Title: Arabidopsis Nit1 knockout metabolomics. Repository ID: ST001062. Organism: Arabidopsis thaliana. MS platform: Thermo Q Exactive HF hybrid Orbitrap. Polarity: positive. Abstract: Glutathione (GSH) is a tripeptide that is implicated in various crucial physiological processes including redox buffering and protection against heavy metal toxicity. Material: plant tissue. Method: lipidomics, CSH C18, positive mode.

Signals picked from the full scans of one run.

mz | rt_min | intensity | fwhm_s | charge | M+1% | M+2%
441.7969 | 3.33 | 7.6e5 | 4 | - | - | -
407.3140 | 3.33 | 7.3e5 | 2 | 1 | 32 | -
628.1957 | 3.34 | 2.1e6 | 2 | 1 | 52 | 39
730.4668 | 3.34 | 1.6e6 | 2 | 1 | 49 | 9
882.5869 | 3.34 | 1.5e6 | 3 | 1 | 48 | 15
815.5284 | 3.34 | 7.4e5 | 2 | 1 | 55 | -
425.3420 | 3.34 | 5.9e5 | 2 | - | - | -
788.5441 | 3.34 | 6.1e5 | 3 | - | - | -
394.2955 | 3.35 | 6.3e5 | 2 | 1 | 25 | -
519.3452 | 3.36 | 3.6e6 | 2 | 1 | 34 | 8
413.3418 | 3.36 | 2.0e6 | 2 | 1 | 30 | -
419.3313 | 3.36 | 1.5e6 | 2 | 1 | 35 | -
542.4217 | 3.36 | 1.2e6 | 2 | 1 | 39 | -
287.2009 | 3.36 | 1.2e6 | 2 | - | - | -
497.3632 | 3.36 | 1.1e6 | 2 | 1 | 35 | -
312.3264 | 3.36 | 8.3e5 | 2 | 1 | 20 | -
451.3575 | 3.36 | 7.9e5 | 2 | 1 | 47 | -
391.3359 | 3.36 | 7.4e5 | 2 | 1 | 36 | -
289.2164 | 3.36 | 7.2e5 | 2 | - | - | -
229.1954 | 3.36 | 6.9e5 | 2 | - | - | -
584.4678 | 3.36 | 5.6e5 | 2 | 1 | 44 | -
401.3419 | 3.37 | 1.6e6 | 2 | 1 | 36 | -
583.3957 | 3.37 | 9.1e5 | 2 | 1 | 33 | -
447.3838 | 3.37 | 6.6e5 | 3 | - | - | -
301.1414 | 3.39 | 5.1e6 | 7 | 1 | 19 | 2
813.5145 | 3.39 | 9.8e5 | 3 | - | - | -
824.5429 | 3.39 | 5.5e5 | 2 | - | - | -
840.5400 | 3.40 | 3.1e6 | 2 | 1 | 42 | 13
798.5656 | 3.40 | 2.7e6 | 2 | 1 | 49 | 9
324.2173 | 3.40 | 2.5e6 | 8 | 1 | 19 | -
814.5605 | 3.40 | 1.8e6 | 2 | 1 | 52 | 11
765.4560 | 3.40 | 1.4e6 | 2 | 1 | 53 | -
427.7993 | 3.40 | 1.1e6 | 2 | 2 | 39 | -
1093.5928 | 3.40 | 1.0e6 | 2 | - | - | -
876.5735 | 3.40 | 9.8e5 | 2 | 1 | 63 | -
584.4225 | 3.40 | 8.4e5 | 2 | - | - | -
549.4100 | 3.40 | 8.4e5 | 2 | - | - | -
439.3577 | 3.40 | 8.3e5 | 2 | - | - | -
206.0896 | 3.40 | 8.0e5 | 36 | - | - | -
686.4769 | 3.40 | 7.4e5 | 2 | 1 | 51 | -
836.5808 | 3.40 | 7.0e5 | 2 | 1 | 42 | -
1035.6248 | 3.40 | 6.4e5 | 1 | 1 | 56 | -
1088.6374 | 3.40 | 5.7e5 | 2 | - | - | -
820.5482 | 3.40 | 5.6e5 | 4 | 1 | 58 | -
862.5207 | 3.40 | 5.2e5 | 2 | 1 | 55 | -
209.0810 | 3.40 | 5.1e5 | 4 | - | - | -
214.0803 | 3.41 | 1.3e6 | 14 | - | - | -
216.0948 | 3.41 | 8.7e5 | 66 | - | - | -
479.3525 | 3.42 | 1.2e6 | 3 | 1 | 38 | -
830.5098 | 3.42 | 8.1e5 | 2 | 1 | 75 | -
583.4157 | 3.42 | 5.3e5 | 3 | - | - | -
772.5498 | 3.43 | 4.0e6 | 3 | 1 | 45 | 12
442.8045 | 3.43 | 1.5e6 | 4 | 2 | 59 | -
434.8067 | 3.43 | 1.1e6 | 3 | 2 | 49 | -
924.5951 | 3.43 | 7.1e5 | 2 | 1 | 46 | -
789.5128 | 3.43 | 5.2e6 | 2 | 1 | 54 | 20
462.3432 | 3.43 | 2.0e6 | 2 | 1 | 26 | -
730.4669 | 3.43 | 1.3e6 | 2 | 1 | 36 | -
587.4655 | 3.43 | 7.8e5 | 2 | 1 | 37 | -
678.4949 | 3.43 | 6.5e5 | 2 | - | - | -
137.8536 | 3.44 | 4.4e6 | 2 | - | - | -
459.3624 | 3.44 | 4.2e6 | 2 | 1 | 43 | 11
850.5966 | 3.44 | 3.9e6 | 3 | 1 | 48 | 17
345.2581 | 3.44 | 3.1e6 | 2 | 1 | 19 | -
788.5447 | 3.44 | 3.1e6 | 3 | 1 | 42 | 13
137.8570 | 3.44 | 2.9e6 | 2 | - | - | -
307.2423 | 3.44 | 2.8e6 | 2 | 1 | 25 | -
796.5498 | 3.44 | 2.4e6 | 3 | 1 | 50 | -
167.0340 | 3.44 | 2.4e6 | 2 | - | - | -
875.6311 | 3.44 | 2.3e6 | 2 | 2 | 108 | -
549.4107 | 3.44 | 2.2e6 | 2 | - | - | -
784.5577 | 3.44 | 1.9e6 | 2 | 1 | 52 | -
138.1044 | 3.44 | 1.9e6 | 2 | - | - | -
823.5190 | 3.44 | 1.8e6 | 3 | 1 | 38 | -
627.4781 | 3.44 | 1.6e6 | 2 | 1 | 34 | -
429.3158 | 3.44 | 1.6e6 | 2 | 1 | 42 | -
822.5660 | 3.44 | 1.6e6 | 3 | 1 | 55 | -
818.5645 | 3.44 | 1.6e6 | 2 | 1 | 47 | -
550.4136 | 3.44 | 1.4e6 | 2 | - | - | -
175.1483 | 3.44 | 1.4e6 | 2 | - | - | -
138.1078 | 3.44 | 1.4e6 | 2 | - | - | -
209.0811 | 3.44 | 1.2e6 | 2 | - | - | -
191.0705 | 3.44 | 1.1e6 | 3 | - | - | -
1119.8540 | 3.44 | 1.1e6 | 2 | - | - | -
471.3625 | 3.44 | 1.1e6 | 2 | 1 | 37 | -
333.2578 | 3.44 | 1.0e6 | 2 | - | - | -
128.0621 | 3.44 | 7.8e5 | 2 | - | - | -
411.3051 | 3.44 | 7.7e5 | 3 | - | - | -
133.1013 | 3.44 | 7.2e5 | 2 | - | - | -
193.1589 | 3.44 | 7.0e5 | 2 | - | - | -
595.4163 | 3.44 | 6.9e5 | 2 | - | - | -
145.1014 | 3.44 | 6.6e5 | 2 | - | - | -
321.2577 | 3.44 | 6.4e5 | 2 | - | - | -
411.7864 | 3.44 | 6.3e5 | 8 | - | - | -
267.2108 | 3.44 | 6.2e5 | 2 | - | - | -
495.3621 | 3.44 | 6.0e5 | 2 | - | - | -
141.0700 | 3.44 | 5.3e5 | 2 | - | - | -
135.1169 | 3.44 | 5.3e5 | 2 | - | - | -
591.4176 | 3.45 | 4.3e6 | 3 | 2 | 58 | -
492.4048 | 3.45 | 2.9e6 | 3 | 1 | 33 | -
261.1488 | 3.45 | 1.3e6 | 2 | - | - | -
121.0286 | 3.45 | 1.2e6 | 3 | - | - | -
435.3222 | 3.45 | 1.2e6 | 3 | 1 | 40 | -
464.3734 | 3.45 | 7.4e5 | 2 | - | - | -
803.5436 | 3.45 | 7.1e5 | 2 | - | - | -
459.3227 | 3.45 | 6.8e5 | 3 | - | - | -
258.0979 | 3.45 | 5.8e5 | 36 | - | - | -
429.2409 | 3.45 | 5.0e5 | 2 | - | - | -
812.5450 | 3.46 | 3.0e6 | 3 | 1 | 47 | -
953.5815 | 3.46 | 5.7e5 | 3 | 1 | 37 | -
811.4973 | 3.46 | 1.2e6 | 2 | 1 | 48 | -
794.5327 | 3.46 | 1.1e6 | 5 | 1 | 62 | -
834.5268 | 3.46 | 7.6e5 | 2 | - | - | -
341.2845 | 3.46 | 6.4e5 | 2 | - | - | -
815.5274 | 3.46 | 6.1e5 | 4 | - | - | -
792.5170 | 3.46 | 5.8e5 | 2 | - | - | -
141.0006 | 3.48 | 3.6e6 | 39 | 1 | 9 | 5
416.3738 | 3.48 | 2.4e6 | 2 | 1 | 25 | -
770.5339 | 3.48 | 2.2e6 | 3 | 1 | 50 | -
424.7940 | 3.48 | 1.9e6 | 5 | 2 | 68 | -
458.4207 | 3.48 | 1.3e6 | 2 | 1 | 28 | -
259.1908 | 3.48 | 9.7e5 | 2 | - | - | -
214.1056 | 3.48 | 5.9e5 | 8 | - | - | -
187.0618 | 3.48 | 8.3e5 | 25 | - | - | -
762.5169 | 3.48 | 7.1e5 | 2 | - | - | -
799.5683 | 3.48 | 6.6e5 | 2 | - | - | -
824.5422 | 3.48 | 6.0e5 | 2 | 1 | 53 | -
848.5811 | 3.49 | 4.2e6 | 3 | 1 | 50 | -
855.5030 | 3.49 | 3.9e6 | 2 | - | - | -
861.4804 | 3.49 | 2.9e6 | 3 | 1 | 49 | 18
782.5411 | 3.49 | 1.5e6 | 2 | 1 | 52 | -
413.7835 | 3.49 | 1.0e6 | 3 | 2 | 50 | -
826.5668 | 3.49 | 9.5e5 | 2 | - | - | -
550.4169 | 3.49 | 8.8e5 | 2 | - | - | -
754.5025 | 3.49 | 6.3e5 | 2 | 1 | 54 | -
214.1272 | 3.49 | 6.3e5 | 2 | - | - | -
486.4312 | 3.49 | 5.8e5 | 3 | - | - | -
613.4829 | 3.49 | 5.3e5 | 2 | - | - | -
381.3520 | 3.49 | 5.2e5 | 2 | 1 | 21 | 36
404.7781 | 3.49 | 4.9e5 | 1 | - | - | -
796.5494 | 3.50 | 1.9e6 | 2 | 1 | 52 | -
421.7810 | 3.50 | 1.1e6 | 3 | 2 | 42 | -
443.3886 | 3.50 | 9.8e5 | 2 | 1 | 29 | -
584.4221 | 3.50 | 9.7e5 | 3 | - | - | -
156.1133 | 3.50 | 8.6e5 | 37 | - | - | -
712.4921 | 3.50 | 8.0e5 | 2 | 1 | 43 | -
774.5652 | 3.51 | 2.7e6 | 2 | 1 | 47 | 9
782.4987 | 3.51 | 1.9e6 | 3 | 1 | 44 | -
816.5380 | 3.51 | 9.1e5 | 4 | 1 | 57 | -
877.4867 | 3.51 | 8.6e5 | 3 | 1 | 48 | -
593.4576 | 3.51 | 8.5e5 | 2 | - | - | -
557.4207 | 3.51 | 2.1e6 | 2 | 1 | 40 | -
298.3107 | 3.51 | 1.2e6 | 2 | 1 | 20 | -
335.2584 | 3.51 | 6.7e5 | 3 | - | - | -
760.4895 | 3.52 | 2.0e6 | 3 | 1 | 51 | 13
764.5324 | 3.52 | 1.3e6 | 2 | 1 | 47 | 18
477.4096 | 3.52 | 8.3e5 | 2 | - | - | -
757.4295 | 3.52 | 6.4e5 | 2 | 1 | 61 | -
337.2740 | 3.52 | 6.2e5 | 2 | - | - | -
415.3575 | 3.53 | 5.3e6 | 2 | 1 | 32 | 5
832.5711 | 3.53 | 3.1e6 | 2 | 1 | 55 | 12
836.5835 | 3.53 | 5.6e5 | 3 | - | - | -
813.5129 | 3.53 | 2.0e6 | 3 | 1 | 57 | -
312.3265 | 3.53 | 8.8e5 | 3 | 1 | 21 | -
301.1412 | 3.54 | 3.0e6 | 3 | 1 | 17 | -
413.2666 | 3.54 | 2.4e6 | 3 | 1 | 34 | -
368.4255 | 3.54 | 1.2e6 | 3 | 1 | 26 | -
403.7706 | 3.54 | 8.4e5 | 7 | 2 | 50 | -
163.1330 | 3.55 | 1.6e6 | 47 | - | - | -
131.1625 | 3.55 | 1.1e6 | 14 | - | - | -
780.4818 | 3.55 | 5.7e5 | 3 | - | - | -
884.6020 | 3.56 | 5.0e6 | 2 | 1 | 56 | 15
806.5355 | 3.56 | 2.1e6 | 7 | 1 | 52 | -
947.5133 | 3.56 | 1.6e6 | 4 | 1 | 59 | -
770.5331 | 3.56 | 1.6e6 | 2 | 1 | 29 | -
479.3737 | 3.56 | 1.6e6 | 2 | 1 | 41 | -
409.3792 | 3.56 | 1.4e6 | 2 | - | - | -
187.6234 | 3.56 | 1.4e6 | 2 | - | - | -
772.5493 | 3.56 | 1.2e6 | 2 | 1 | 41 | -
187.6288 | 3.56 | 8.6e5 | 2 | - | - | -
187.8742 | 3.56 | 6.4e5 | 2 | - | - | -
800.5804 | 3.56 | 5.9e5 | 3 | - | - | -
420.7733 | 3.56 | 5.6e5 | 3 | 2 | 53 | -
421.3102 | 3.56 | 5.2e5 | 2 | - | - | -
954.6159 | 3.56 | 1.1e6 | 3 | 1 | 64 | 22
232.8805 | 3.56 | 8.1e5 | 3 | - | - | -
200.0739 | 3.56 | 7.1e5 | 75 | - | - | -
231.6419 | 3.57 | 1.7e6 | 3 | 2 | 17 | -
335.2583 | 3.57 | 1.2e6 | 3 | 1 | 27 | -
231.6493 | 3.57 | 1.1e6 | 2 | - | - | -
307.2271 | 3.57 | 1.1e6 | 3 | - | - | -
231.8926 | 3.57 | 8.6e5 | 3 | - | - | -
567.4415 | 3.57 | 7.2e5 | 2 | - | - | -
782.5348 | 3.57 | 5.7e5 | 3 | 1 | 48 | -
231.9000 | 3.57 | 5.5e5 | 2 | - | - | -
953.5957 | 3.57 | 5.3e5 | 2 | - | - | -
817.5440 | 3.58 | 5.0e5 | 3 | - | - | -
427.3574 | 3.59 | 5.2e6 | 3 | 1 | 31 | -
494.3844 | 3.59 | 1.6e6 | 3 | 1 | 37 | -
364.3577 | 3.59 | 1.6e6 | 2 | 1 | 31 | -
408.7733 | 3.59 | 1.3e6 | 3 | 2 | 35 | -
828.5393 | 3.59 | 1.2e6 | 3 | 1 | 46 | 13
800.5437 | 3.59 | 6.3e5 | 2 | 1 | 51 | -
830.5916 | 3.59 | 3.5e6 | 2 | 1 | 50 | 18
812.5054 | 3.59 | 1.4e6 | 2 | - | - | -
160.0758 | 3.59 | 5.3e5 | 2 | - | - | -
473.3187 | 3.61 | 9.9e5 | 2 | 1 | 36 | -
324.3264 | 3.61 | 5.1e5 | 2 | - | - | -
461.3632 | 3.61 | 5.0e5 | 3 | - | - | -
597.4133 | 3.61 | 4.6e6 | 2 | 1 | 36 | 9
301.1413 | 3.61 | 2.6e6 | 6 | 1 | 20 | -
395.3677 | 3.61 | 2.2e6 | 2 | 1 | 36 | -
592.4581 | 3.61 | 2.0e6 | 2 | 1 | 44 | -
595.4728 | 3.61 | 1.3e6 | 2 | 1 | 44 | -
1171.8380 | 3.61 | 1.1e6 | 2 | 1 | 79 | 35
789.4693 | 3.61 | 1.1e6 | 2 | 1 | 41 | -
567.4203 | 3.61 | 5.9e5 | 3 | - | - | -
791.5648 | 3.61 | 5.3e5 | 5 | 1 | 27 | -
1011.6238 | 3.61 | 5.3e5 | 2 | 1 | 68 | -
774.5655 | 3.62 | 3.2e6 | 2 | 1 | 45 | 13
413.2667 | 3.62 | 2.1e6 | 5 | - | - | -
784.5134 | 3.62 | 2.0e6 | 2 | 1 | 42 | 15
845.5033 | 3.62 | 1.4e6 | 2 | 1 | 49 | -
796.5473 | 3.62 | 7.6e5 | 2 | 1 | 49 | -
351.2687 | 3.63 | 5.0e6 | 2 | 1 | 26 | -
806.5079 | 3.63 | 4.4e6 | 2 | 1 | 45 | 14
842.5551 | 3.63 | 3.4e6 | 3 | 1 | 56 | 15
708.4611 | 3.63 | 1.9e6 | 2 | 1 | 44 | 13
436.3425 | 3.63 | 1.7e6 | 6 | 1 | 33 | -
694.5031 | 3.63 | 1.2e6 | 2 | 1 | 39 | -
811.4635 | 3.63 | 1.1e6 | 3 | 1 | 45 | 17
463.3789 | 3.63 | 1.1e6 | 2 | 1 | 26 | -
856.6078 | 3.63 | 8.6e5 | 2 | 1 | 45 | -
840.5462 | 3.63 | 8.5e5 | 2 | 1 | 45 | -
864.5369 | 3.63 | 5.6e5 | 2 | 1 | 70 | -
187.0577 | 3.63 | 5.0e5 | 34 | - | - | -
826.5971 | 3.64 | 2.3e6 | 5 | 1 | 56 | 15
324.2173 | 3.64 | 2.1e6 | 10 | 1 | 22 | -
533.3845 | 3.64 | 1.2e6 | 2 | 1 | 36 | -
617.4424 | 3.64 | 9.5e5 | 2 | 1 | 32 | -
657.4344 | 3.64 | 8.7e5 | 2 | 1 | 39 | -
422.8071 | 3.64 | 6.6e5 | 5 | 2 | 49 | -
247.1668 | 3.64 | 5.8e5 | 25 | - | - | -
732.4819 | 3.64 | 5.6e5 | 2 | 1 | 40 | -
555.3665 | 3.64 | 5.4e5 | 2 | - | - | -
900.5947 | 3.64 | 5.2e5 | 4 | 1 | 50 | -
188.0551 | 3.64 | 5.0e5 | 24 | - | - | -
430.8046 | 3.64 | 1.1e6 | 3 | 2 | 61 | -
762.5165 | 3.65 | 3.9e6 | 3 | 1 | 46 | -
545.4573 | 3.66 | 1.8e6 | 2 | 1 | 40 | -
822.5142 | 3.66 | 1.5e6 | 2 | 1 | 45 | -
827.4698 | 3.66 | 1.1e6 | 2 | 1 | 40 | -
805.4871 | 3.66 | 6.4e5 | 2 | - | - | -
680.5107 | 3.66 | 6.2e5 | 3 | 1 | 48 | -
772.5497 | 3.67 | 4.0e6 | 2 | 1 | 42 | -
688.4925 | 3.67 | 8.6e5 | 2 | 1 | 43 | -
360.3241 | 3.67 | 2.9e6 | 2 | 1 | 27 | -
675.6774 | 3.67 | 2.0e6 | 2 | 1 | 45 | -
832.5262 | 3.67 | 1.9e6 | 3 | 1 | 54 | -
950.6367 | 3.67 | 1.6e6 | 2 | 1 | 68 | 16
810.5260 | 3.67 | 1.6e6 | 2 | 1 | 52 | 24
776.5242 | 3.67 | 1.5e6 | 3 | 1 | 68 | -
770.5338 | 3.67 | 1.1e6 | 2 | 1 | 44 | -
794.5329 | 3.67 | 9.3e5 | 3 | 1 | 44 | -
479.3737 | 3.67 | 7.8e5 | 4 | 1 | 30 | -
476.3296 | 3.67 | 7.6e5 | 2 | 1 | 29 | -
383.4001 | 3.67 | 5.1e5 | 2 | - | - | -
820.5501 | 3.68 | 2.7e6 | 2 | 1 | 48 | 19
571.4366 | 3.68 | 1.6e6 | 2 | 1 | 31 | -
848.5309 | 3.68 | 9.8e5 | 3 | 1 | 43 | 11
571.4729 | 3.68 | 8.4e5 | 3 | 1 | 38 | -
432.3842 | 3.68 | 6.5e5 | 2 | - | - | -
771.4454 | 3.68 | 5.1e5 | 2 | 1 | 64 | -
853.4856 | 3.68 | 5.0e5 | 3 | 1 | 45 | -
774.5649 | 3.69 | 3.8e6 | 2 | 1 | 54 | 15
425.8019 | 3.69 | 2.9e6 | 4 | 2 | 59 | -
957.5561 | 3.69 | 2.2e6 | 2 | 1 | 71 | 22
236.1679 | 3.69 | 2.1e6 | 55 | - | - | -
410.7785 | 3.69 | 1.4e6 | 3 | 2 | 57 | -
890.5893 | 3.69 | 1.3e6 | 3 | 1 | 46 | 17
798.5653 | 3.69 | 1.1e6 | 5 | 1 | 42 | -
796.5470 | 3.69 | 9.8e5 | 3 | 1 | 41 | -
952.5999 | 3.69 | 9.7e5 | 2 | 1 | 60 | -
845.5035 | 3.69 | 8.7e5 | 3 | 1 | 52 | -
800.5440 | 3.69 | 8.1e5 | 3 | 1 | 55 | -
806.5349 | 3.69 | 7.2e5 | 7 | - | - | -
840.5430 | 3.69 | 7.1e5 | 3 | 1 | 65 | -
801.4596 | 3.69 | 6.0e5 | 2 | 1 | 51 | -
791.5287 | 3.70 | 5.1e6 | 2 | 1 | 49 | 14
783.4799 | 3.70 | 2.5e6 | 2 | 1 | 43 | 13
395.3678 | 3.70 | 2.5e6 | 3 | 1 | 35 | -
778.5233 | 3.70 | 2.3e6 | 3 | 1 | 42 | 10
589.4835 | 3.70 | 1.9e6 | 3 | 1 | 40 | -
714.5084 | 3.70 | 9.0e5 | 3 | 1 | 54 | 8
413.3782 | 3.70 | 7.6e5 | 3 | 1 | 39 | -
787.5777 | 3.70 | 7.2e5 | 2 | - | - | -
805.4602 | 3.70 | 5.7e5 | 2 | 1 | 44 | -
834.5516 | 3.70 | 5.4e5 | 2 | 1 | 41 | 55
782.5354 | 3.70 | 5.2e5 | 5 | 1 | 46 | -
569.4577 | 3.70 | 5.0e5 | 4 | 1 | 29 | -
758.4977 | 3.70 | 7.9e5 | 4 | 1 | 51 | -
787.5025 | 3.70 | 6.1e5 | 3 | - | - | -
793.4873 | 3.70 | 5.4e5 | 2 | - | - | -
906.5838 | 3.70 | 5.0e5 | 2 | - | - | -
879.7217 | 3.71 | 2.5e6 | 2 | 1 | 59 | -
451.3553 | 3.71 | 1.6e6 | 2 | - | - | -
435.3475 | 3.71 | 1.5e6 | 2 | - | - | -
492.3821 | 3.71 | 9.1e5 | 1 | - | - | -
786.5074 | 3.71 | 7.3e5 | 2 | - | - | -
945.5561 | 3.72 | 3.1e6 | 3 | 1 | 57 | 19
702.2149 | 3.72 | 3.1e6 | 2 | 1 | 65 | 55
409.7812 | 3.72 | 1.8e6 | 3 | 2 | 46 | -
885.4781 | 3.72 | 7.1e5 | 3 | 1 | 58 | -
475.3790 | 3.72 | 6.8e5 | 3 | 1 | 40 | -
401.7838 | 3.73 | 1.8e6 | 3 | 2 | 40 | -
492.4053 | 3.73 | 9.8e5 | 3 | 1 | 40 | -
814.5602 | 3.73 | 6.5e5 | 4 | 1 | 55 | -
940.6007 | 3.73 | 5.1e6 | 2 | 1 | 58 | 15
863.4964 | 3.73 | 2.9e6 | 3 | 1 | 46 | 17
130.0654 | 3.73 | 1.1e6 | 3 | - | - | -
505.4009 | 3.73 | 8.4e5 | 3 | 1 | 31 | -
599.4677 | 3.73 | 5.4e5 | 2 | 1 | 48 | -
730.5032 | 3.74 | 1.1e6 | 3 | 1 | 60 | -
403.3003 | 3.75 | 5.4e5 | 3 | 1 | 30 | -
857.5190 | 3.75 | 3.1e6 | 3 | - | - | -
533.4145 | 3.75 | 5.2e5 | 4 | 1 | 44 | -
772.5500 | 3.76 | 2.4e6 | 2 | 1 | 49 | -
879.5012 | 3.76 | 1.9e6 | 2 | 1 | 50 | 16
409.3295 | 3.76 | 1.9e6 | 2 | 1 | 24 | -
389.1349 | 3.76 | 1.8e6 | 3 | 1 | 21 | -
404.3740 | 3.76 | 1.8e6 | 2 | 1 | 32 | -
387.3474 | 3.76 | 1.4e6 | 2 | 1 | 26 | -
726.5084 | 3.76 | 1.1e6 | 4 | 1 | 48 | -
613.4271 | 3.76 | 8.8e5 | 4 | 1 | 33 | -
816.5385 | 3.76 | 8.3e5 | 5 | 1 | 63 | -
567.4211 | 3.76 | 8.1e5 | 4 | - | - | -
667.4325 | 3.76 | 7.3e5 | 2 | 1 | 47 | -
595.4732 | 3.76 | 5.9e5 | 3 | 1 | 48 | -
646.4447 | 3.76 | 5.2e5 | 2 | - | - | -
767.4714 | 3.77 | 4.4e6 | 2 | 1 | 51 | -
337.2741 | 3.77 | 2.1e6 | 2 | 1 | 18 | -
860.6023 | 3.77 | 2.1e6 | 3 | 1 | 47 | 16
306.2794 | 3.77 | 1.5e6 | 2 | 1 | 27 | -
519.4055 | 3.77 | 1.0e6 | 2 | 1 | 30 | -
784.5131 | 3.77 | 9.7e5 | 3 | 1 | 59 | -
366.2643 | 3.77 | 8.4e5 | 17 | 1 | 28 | -
722.5131 | 3.77 | 7.4e5 | 2 | - | - | -
757.5517 | 3.77 | 5.9e5 | 2 | 1 | 57 | -
714.5077 | 3.77 | 5.2e5 | 3 | 1 | 44 | -
820.5236 | 3.78 | 1.3e6 | 3 | 1 | 53 | 27
131.1626 | 3.78 | 1.1e6 | 9 | - | - | -
808.5503 | 3.78 | 4.4e6 | 4 | 1 | 45 | 17
585.4128 | 3.78 | 3.6e6 | 3 | 1 | 36 | 9
404.7785 | 3.78 | 2.0e6 | 3 | 2 | 48 | -
776.5234 | 3.78 | 1.2e6 | 5 | - | - | -
1147.8373 | 3.78 | 8.6e5 | 3 | 1 | 85 | 30
475.4308 | 3.78 | 5.0e5 | 3 | - | - | -
159.0112 | 3.78 | 4.9e5 | 34 | - | - | -
559.4368 | 3.79 | 3.4e6 | 2 | 1 | 45 | 7
506.4212 | 3.79 | 1.8e6 | 6 | 1 | 30 | 4
766.5489 | 3.79 | 1.4e6 | 2 | 1 | 40 | -
759.4453 | 3.79 | 1.3e6 | 2 | 1 | 45 | -
559.4726 | 3.79 | 9.2e5 | 2 | 1 | 36 | -
836.5296 | 3.79 | 8.9e5 | 3 | 1 | 41 | -
796.5505 | 3.79 | 7.5e5 | 2 | 1 | 37 | -
957.5572 | 3.79 | 7.3e5 | 3 | 1 | 49 | -
734.4987 | 3.79 | 6.6e5 | 3 | 1 | 44 | -
242.1209 | 3.79 | 5.8e5 | 35 | - | - | -
307.2272 | 3.79 | 5.2e5 | 2 | - | - | -
489.3944 | 3.80 | 6.0e5 | 3 | 1 | 36 | -
301.1412 | 3.81 | 2.6e6 | 4 | 1 | 14 | -
782.4978 | 3.81 | 2.1e6 | 3 | 1 | 44 | -
413.2666 | 3.81 | 1.3e6 | 5 | 1 | 36 | -
770.5336 | 3.81 | 8.9e5 | 3 | 1 | 54 | -
851.5497 | 3.81 | 7.2e5 | 2 | - | - | -
715.4320 | 3.81 | 5.8e5 | 4 | 1 | 56 | -
804.4802 | 3.81 | 5.1e5 | 2 | 1 | 40 | -
441.2980 | 3.82 | 4.6e6 | 3 | 1 | 27 | 5
464.3739 | 3.83 | 3.1e6 | 5 | 1 | 30 | 6
597.4132 | 3.83 | 1.9e6 | 2 | 1 | 38 | -
884.5560 | 3.83 | 1.0e6 | 2 | 1 | 55 | 24
463.3537 | 3.83 | 4.9e5 | 3 | - | - | -
710.4775 | 3.83 | 2.5e6 | 5 | 1 | 52 | -
592.4577 | 3.83 | 1.8e6 | 3 | 1 | 38 | -
395.3675 | 3.83 | 1.1e6 | 3 | 1 | 35 | -
804.5401 | 3.83 | 8.8e5 | 3 | 1 | 45 | -
188.1274 | 3.83 | 8.1e5 | 3 | - | - | -
949.5291 | 3.83 | 6.0e5 | 2 | - | - | -
188.1328 | 3.83 | 5.1e5 | 3 | - | - | -
826.5965 | 3.85 | 2.1e6 | 2 | - | - | -
421.3224 | 3.85 | 1.4e6 | 7 | - | - | -
798.5662 | 3.85 | 8.6e5 | 2 | - | - | -
832.5240 | 3.85 | 6.7e5 | 2 | - | - | -
830.5536 | 3.85 | 6.3e5 | 2 | 1 | 67 | -
494.3839 | 3.85 | 6.2e5 | 2 | - | - | -
792.5650 | 3.86 | 5.0e6 | 4 | - | - | -
791.5413 | 3.86 | 3.4e6 | 4 | - | - | -
834.6138 | 3.86 | 1.9e6 | 4 | - | - | -
602.4760 | 3.87 | 2.0e6 | 2 | - | - | -
469.2797 | 3.87 | 1.7e6 | 2 | - | - | -
